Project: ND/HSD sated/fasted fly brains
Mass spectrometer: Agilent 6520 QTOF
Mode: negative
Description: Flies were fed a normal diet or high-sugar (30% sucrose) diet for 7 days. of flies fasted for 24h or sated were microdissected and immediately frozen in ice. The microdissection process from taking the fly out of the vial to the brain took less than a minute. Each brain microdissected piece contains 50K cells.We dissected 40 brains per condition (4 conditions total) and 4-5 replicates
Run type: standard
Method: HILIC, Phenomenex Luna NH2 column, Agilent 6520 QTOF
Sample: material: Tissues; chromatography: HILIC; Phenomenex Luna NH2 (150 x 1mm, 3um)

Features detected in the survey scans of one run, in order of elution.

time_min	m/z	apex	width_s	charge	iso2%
4.47	261.060	1.0e3	12	-	-
4.47	370.862	4.6e2	7	-	-
4.49	263.049	8.0e2	23	-	-
4.50	263.043	5.2e2	8	-	-
4.52	174.954	1.0e3	10	-	-
4.52	209.933	5.9e2	22	-	-
4.57	227.200	8.8e2	8	-	-
4.59	176.985	5.6e2	8	-	-
4.59	485.132	5.2e2	9	-	-
4.60	212.074	6.9e2	28	-	-
4.60	370.869	5.3e2	8	-	-
4.60	202.052	4.5e2	8	-	-
4.62	339.325	1.0e3	15	-	-
4.62	177.038	8.3e2	11	-	-
4.62	194.936	6.5e2	23	-	-
4.64	287.912	6.4e2	5	-	-
4.65	233.044	6.5e2	12	-	-
4.67	209.068	7.4e2	22	-	-
4.67	119.975	4.5e2	20	-	-
4.69	352.857	9.0e2	51	-	-
4.69	214.916	7.0e2	12	-	-
4.69	294.888	4.8e2	21	-	-
4.70	194.905	1.0e3	16	-	-
4.70	114.925	7.2e2	20	-	-
4.70	969.007	6.7e2	24	-	-
4.70	706.992	6.4e2	52	-	-
4.70	325.311	6.2e2	10	-	-
4.70	337.894	5.9e2	8	-	-
4.70	121.030	4.8e2	21	-	-
4.72	287.909	7.3e2	24	-	-
4.72	307.161	7.2e2	15	-	-
4.74	1062.019	5.6e2	40	-	-
4.77	138.937	5.3e2	7	-	-
4.79	253.020	8.4e2	38	-	-
4.79	337.311	7.5e2	17	-	-
4.79	227.199	7.2e2	10	-	-
4.79	271.083	5.6e2	16	-	-
4.79	253.215	5.1e2	11	-	-
4.79	330.906	4.5e2	11	-	-
4.80	156.945	1.1e3	35	-	-
